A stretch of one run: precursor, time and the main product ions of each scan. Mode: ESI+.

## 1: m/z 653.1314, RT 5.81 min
{"mass_to_charge": [99.0779, 108.0835, 115.0711, 117.0877, 137.1048, 157.1197, 166.1259, 175.1348, 186.1240, 215.1473, 233.1774, 337.1049, 338.1069, 339.1082, 447.2851, 503.3225, 507.3509, 563.3882],
 "int": [10, 15, 7, 8, 5, 6, 10, 11, 13, 12, 6, 100, 25, 6, 4, 4, 6, 5]}

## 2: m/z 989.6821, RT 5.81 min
{"mass_to_charge": [175.1321, 206.1293, 320.2478, 331.2066, 390.2580, 443.2136, 665.3981, 680.4764, 735.0082, 737.5004, 858.2108, 907.4861, 931.5403, 948.0938, 955.6672, 985.5548, 986.6914, 986.8906, 987.0184, 987.2293, 987.7031, 989.6888],
 "int": [3, 3, 4, 3, 4, 4, 3, 4, 5, 3, 3, 4, 3, 4, 3, 5, 4, 4, 4, 6, 5, 100]}

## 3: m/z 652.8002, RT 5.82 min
{"mass_to_charge": [87.0411, 108.0824, 117.0881, 137.1041, 157.1217, 166.1262, 175.1341, 195.1483, 195.8046, 215.1470, 224.1664, 233.1637, 234.8318, 273.1939, 292.2187, 337.1050, 338.1060, 505.3332, 563.3759],
 "int": [4, 10, 10, 10, 6, 10, 12, 8, 5, 7, 5, 5, 5, 5, 4, 100, 18, 4, 4]}

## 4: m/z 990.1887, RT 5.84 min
{"mass_to_charge": [148.0675, 157.1051, 215.1478, 273.1746, 313.2022, 337.1020, 341.1685, 408.2921, 420.2408, 560.0823, 561.4401, 657.4497, 814.8878, 895.1077, 967.0211, 985.7063, 987.2080, 987.5862, 987.6809, 988.2000, 988.6778, 990.1874],
 "int": [3, 3, 4, 4, 3, 4, 3, 3, 3, 3, 3, 3, 3, 3, 3, 3, 7, 3, 4, 6, 8, 100]}

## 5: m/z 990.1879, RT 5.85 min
{"mass_to_charge": [87.0515, 173.0800, 215.1463, 236.9939, 244.1652, 284.8034, 288.1785, 337.1116, 447.2941, 483.2913, 500.0389, 505.3319, 520.3671, 525.4034, 621.4229, 647.4340, 733.4774, 879.3329, 987.4796, 987.7116, 988.2064, 990.1834],
 "int": [2, 3, 3, 2, 3, 2, 2, 4, 3, 3, 3, 3, 2, 2, 5, 2, 3, 2, 3, 4, 6, 100]}

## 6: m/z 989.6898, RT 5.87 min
{"mass_to_charge": [117.0892, 206.1435, 231.0182, 293.2093, 301.0556, 337.1041, 388.2427, 409.2378, 412.0197, 489.3983, 560.2232, 571.3460, 616.7838, 680.4535, 738.0248, 951.6838, 953.6743, 985.7472, 986.5692, 987.2070, 987.6999, 989.6890],
 "int": [6, 4, 3, 3, 3, 5, 3, 3, 3, 4, 3, 3, 3, 5, 3, 3, 3, 4, 3, 4, 9, 100]}

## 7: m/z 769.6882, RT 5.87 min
{"mass_to_charge": [87.0408, 179.0099, 192.9842, 194.9575, 227.1440, 229.0112, 265.0752, 267.0916, 285.0198, 337.1077, 365.1379, 427.2515, 434.9007, 515.3617, 575.0190, 680.4657, 702.9351, 737.5027, 758.8265, 766.4373, 767.5970, 769.6772],
 "int": [6, 9, 6, 6, 6, 7, 10, 8, 7, 7, 10, 8, 7, 11, 9, 7, 7, 7, 7, 11, 7, 100]}

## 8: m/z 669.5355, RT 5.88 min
{"mass_to_charge": [311.2945, 339.2270, 340.2324, 359.0298, 361.0231, 386.0522, 429.0855, 499.1896, 507.4240, 508.4078, 508.4311, 567.3744, 583.4147, 644.5867, 650.4370, 661.5735, 666.6254, 666.9636, 667.4538, 667.5409, 667.6747, 667.7896],
 "int": [9, 20, 8, 10, 6, 5, 10, 4, 23, 4, 5, 7, 5, 6, 4, 5, 5, 5, 100, 7, 5, 88]}

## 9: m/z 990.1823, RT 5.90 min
{"mass_to_charge": [99.0763, 117.0882, 186.1188, 255.0622, 285.1149, 366.1172, 458.2534, 476.3439, 505.8196, 545.3538, 576.9095, 698.5278, 717.9728, 790.6929, 797.5447, 912.6187, 987.1908, 987.5782, 987.7095, 988.2180, 988.6695, 990.1841],
 "int": [3, 4, 3, 3, 4, 3, 3, 3, 4, 3, 4, 4, 3, 3, 3, 4, 11, 3, 5, 3, 5, 100]}

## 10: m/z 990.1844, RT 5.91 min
{"mass_to_charge": [99.0788, 117.0882, 184.0684, 213.1212, 273.1859, 297.1373, 394.2963, 427.7968, 539.0195, 615.5494, 616.8690, 621.4137, 661.0021, 677.4756, 680.4701, 909.1841, 969.6584, 979.1861, 987.2039, 988.1979, 988.6526, 990.1829],
 "int": [3, 3, 5, 4, 3, 3, 3, 3, 3, 3, 3, 3, 3, 3, 4, 4, 3, 4, 7, 9, 3, 100]}

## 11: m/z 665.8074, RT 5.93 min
{"mass_to_charge": [117.0886, 175.0886, 186.1193, 197.0744, 231.1677, 233.1281, 267.8439, 273.1787, 339.2365, 349.2056, 349.2450, 389.2491, 484.6750, 495.2597, 496.8447, 508.4210, 551.3066, 603.5827, 607.3918, 663.4496, 663.5517, 665.8041],
 "int": [45, 35, 26, 30, 36, 35, 52, 30, 30, 32, 29, 35, 27, 52, 34, 29, 30, 35, 35, 55, 100, 27]}

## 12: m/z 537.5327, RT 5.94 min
{"mass_to_charge": [95.0829, 167.0793, 193.1217, 254.2513, 255.2344, 281.2932, 282.2792, 283.2850, 295.1536, 299.2651, 299.3026, 300.3085, 331.3120, 355.0468, 355.0768, 384.3450, 472.8979, 477.2756, 489.8325, 497.8016, 506.2845, 534.4352],
 "int": [6, 10, 7, 8, 6, 13, 100, 33, 10, 14, 38, 42, 10, 6, 7, 9, 7, 8, 6, 6, 6, 7]}

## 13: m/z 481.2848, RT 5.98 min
{"mass_to_charge": [141.1350, 166.9282, 168.0067, 215.0138, 225.0791, 229.0064, 235.1528, 299.0677, 302.0351, 316.0807, 329.1538, 334.1642, 366.1496, 367.2964, 413.3412, 420.2763, 422.9295, 461.3405, 478.4463, 478.4753, 479.2434, 481.2887],
 "int": [8, 5, 5, 5, 4, 5, 5, 5, 4, 5, 6, 6, 4, 4, 4, 5, 6, 4, 5, 5, 7, 100]}

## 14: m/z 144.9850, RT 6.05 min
{"mass_to_charge": [121.9632, 131.9598],
 "int": [100, 21]}

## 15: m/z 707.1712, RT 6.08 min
{"mass_to_charge": [99.0769, 223.0835, 225.0376, 297.0792, 299.0837, 301.0604, 337.1094, 356.0722, 357.0666, 358.0628, 360.0324, 365.1366, 366.1396, 371.0976, 372.1004, 373.0987, 429.0866, 431.0915, 445.1126, 447.1145, 704.5107, 707.1683],
 "int": [4, 5, 3, 4, 3, 5, 8, 4, 6, 4, 3, 21, 8, 9, 6, 10, 5, 3, 4, 4, 3, 100]}

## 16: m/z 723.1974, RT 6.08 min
{"mass_to_charge": [83.0833, 101.0906, 108.0826, 115.0717, 117.0867, 137.0992, 139.1245, 141.0293, 157.1183, 166.1229, 175.1312, 204.1563, 233.1759, 262.1925, 291.2058, 320.7281, 407.2943, 445.2724, 542.4069, 607.3938, 663.4683, 719.5946],
 "int": [13, 14, 71, 13, 45, 10, 10, 11, 20, 16, 100, 17, 45, 43, 15, 12, 12, 11, 12, 14, 15, 13]}

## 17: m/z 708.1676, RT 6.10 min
{"mass_to_charge": [80.0474, 87.0379, 189.0134, 223.0650, 291.2253, 337.1127, 341.1848, 358.0701, 365.0999, 365.1387, 366.1437, 367.1421, 369.1461, 372.0980, 373.1017, 374.0941, 383.3686, 424.3586, 430.1163, 484.2827, 564.8478, 708.1766],
 "int": [14, 11, 14, 13, 11, 13, 14, 11, 12, 96, 30, 11, 13, 31, 29, 13, 12, 13, 15, 12, 11, 100]}

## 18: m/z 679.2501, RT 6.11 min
{"mass_to_charge": [95.0725, 108.0801, 140.0741, 167.1651, 247.1558, 247.8319, 253.2697, 311.2996, 337.1061, 338.1046, 339.1075, 364.2742, 365.1348, 366.1394, 409.2698, 429.2745, 563.3912, 637.4997, 660.6599, 663.4496, 677.3856, 677.4590],
 "int": [4, 4, 4, 4, 6, 4, 5, 4, 52, 18, 6, 4, 100, 28, 4, 5, 5, 5, 7, 5, 6, 8]}

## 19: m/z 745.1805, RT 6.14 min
{"mass_to_charge": [161.0795, 224.1695, 225.0496, 233.1729, 290.1536, 299.0583, 301.0558, 307.7020, 344.9010, 347.1320, 363.9156, 409.2900, 409.7673, 415.2441, 430.0865, 468.3092, 546.8584, 739.9650, 741.3907, 743.4894, 743.5691, 745.1735],
 "int": [6, 6, 7, 9, 5, 6, 9, 7, 12, 6, 5, 6, 8, 5, 9, 7, 6, 8, 5, 7, 6, 100]}

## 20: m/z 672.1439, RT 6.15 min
{"mass_to_charge": [81.0261, 117.0905, 137.1014, 175.1258, 179.0003, 185.1169, 186.1267, 195.1521, 233.1759, 311.2970, 339.2289, 505.3392, 507.4196, 508.4184, 653.4897, 668.6238, 669.5227, 669.6254, 670.5261],
 "int": [5, 8, 6, 4, 5, 6, 4, 6, 4, 6, 10, 5, 16, 12, 8, 6, 100, 4, 65]}

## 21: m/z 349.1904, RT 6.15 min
{"mass_to_charge": [89.0554, 133.9715, 139.1004, 153.0655, 253.0689, 265.8949, 318.8981, 332.1932, 347.1786],
 "int": [90, 74, 58, 84, 74, 77, 65, 55, 100]}

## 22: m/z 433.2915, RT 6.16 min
{"mass_to_charge": [85.0961, 160.1296, 169.0889, 178.9996, 180.9771, 185.0939, 197.0090, 199.0066, 210.9950, 213.0031, 229.0002, 230.9908, 263.0826, 267.0944, 281.1052, 283.0812, 333.1716, 343.1953, 364.0038, 365.2109, 431.2595, 433.2964],
 "int": [8, 9, 8, 10, 12, 14, 11, 8, 8, 15, 8, 15, 9, 9, 19, 8, 10, 9, 9, 8, 8, 100]}

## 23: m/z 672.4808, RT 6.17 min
{"mass_to_charge": [80.9423, 99.0754, 108.0821, 117.0853, 157.1233, 166.1314, 175.1317, 178.0976, 185.1190, 195.8012, 237.1094, 241.1756, 331.2025, 339.2308, 476.3408, 507.4144, 508.4142, 653.4808, 669.4248, 669.5286, 669.6727, 670.5239],
 "int": [12, 12, 10, 29, 11, 12, 41, 9, 10, 9, 10, 10, 11, 39, 9, 42, 11, 10, 11, 100, 10, 96]}

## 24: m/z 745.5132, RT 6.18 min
{"mass_to_charge": [81.0270, 101.0880, 117.0842, 118.0886, 176.1341, 190.1188, 204.1575, 233.1733, 261.1393, 361.0313, 380.2592, 409.2536, 466.3018, 523.3807, 679.4537, 720.6458, 737.5116, 743.1832, 743.3479, 743.5218, 743.5721, 745.5121],
 "int": [12, 7, 22, 12, 16, 9, 9, 13, 7, 8, 15, 12, 12, 7, 7, 7, 9, 8, 8, 11, 10, 100]}

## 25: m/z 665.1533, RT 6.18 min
{"mass_to_charge": [87.0484, 108.0841, 117.0892, 137.1123, 155.0698, 166.0956, 204.1562, 312.3002, 339.2317, 365.1368, 416.2082, 425.3045, 432.7379, 452.2875, 507.4088, 551.3266, 607.3799, 608.3848, 638.2301, 643.5960, 663.4449, 663.5503],
 "int": [32, 34, 42, 22, 29, 26, 26, 26, 35, 23, 22, 26, 29, 23, 43, 52, 43, 22, 22, 30, 63, 100]}

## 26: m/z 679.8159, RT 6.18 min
{"mass_to_charge": [157.1101, 175.1307, 189.0901, 206.1458, 227.8066, 233.1734, 247.8331, 267.1859, 331.2203, 337.1058, 338.1091, 365.1375, 366.1404, 398.3174, 437.3060, 467.7966, 496.3151, 582.3959, 589.5635, 620.4112, 663.5198, 677.0888],
 "int": [5, 5, 5, 5, 5, 6, 9, 6, 5, 48, 12, 100, 22, 4, 6, 6, 9, 5, 5, 5, 5, 7]}

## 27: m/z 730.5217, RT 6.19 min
{"mass_to_charge": [81.0282, 99.0756, 101.0917, 108.0799, 115.0734, 117.0887, 137.1032, 159.1354, 166.1245, 175.1303, 186.1219, 195.1470, 196.1408, 206.1411, 215.1493, 233.1725, 253.8422, 273.1935, 291.2156, 298.8768, 337.1063, 447.2882],
 "int": [31, 48, 35, 23, 19, 100, 27, 19, 69, 52, 33, 25, 18, 22, 25, 55, 21, 24, 21, 23, 26, 20]}

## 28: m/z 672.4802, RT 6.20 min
{"mass_to_charge": [99.0831, 108.0813, 117.0884, 155.0602, 166.1275, 189.0956, 194.9922, 195.1571, 196.1377, 225.1462, 253.2453, 339.2291, 340.2410, 378.2881, 425.3023, 439.2412, 447.2801, 508.4175, 509.4156, 652.5191, 669.5239, 670.5277],
 "int": [6, 7, 16, 7, 8, 5, 7, 8, 6, 6, 6, 21, 10, 6, 8, 5, 6, 10, 7, 6, 100, 82]}

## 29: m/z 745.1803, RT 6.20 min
{"mass_to_charge": [99.0754, 108.0810, 109.0694, 166.1238, 168.0850, 215.1486, 233.1773, 292.3070, 302.2116, 303.2137, 364.2415, 401.1825, 407.2955, 447.2909, 468.3324, 505.3432, 662.5869, 687.4565, 737.4680, 741.4958, 743.1899, 745.1760],
 "int": [6, 7, 5, 5, 6, 5, 9, 5, 5, 6, 5, 5, 5, 5, 5, 5, 5, 5, 7, 6, 7, 100]}

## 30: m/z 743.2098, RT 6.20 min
{"mass_to_charge": [115.0712, 166.0721, 166.1361, 197.1019, 239.0963, 281.0491, 292.0532, 299.0594, 337.1096, 359.0193, 387.7939, 416.0345, 429.0821, 433.2005, 501.2938, 504.1068, 563.3694, 575.4481, 661.9472, 668.4185, 671.9655, 735.7199],
 "int": [57, 30, 35, 30, 33, 39, 36, 100, 43, 32, 33, 35, 50, 44, 41, 53, 31, 39, 30, 42, 30, 32]}

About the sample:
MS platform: maXis
Sample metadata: run type: blank
Project: DrugMetabolism
Tags: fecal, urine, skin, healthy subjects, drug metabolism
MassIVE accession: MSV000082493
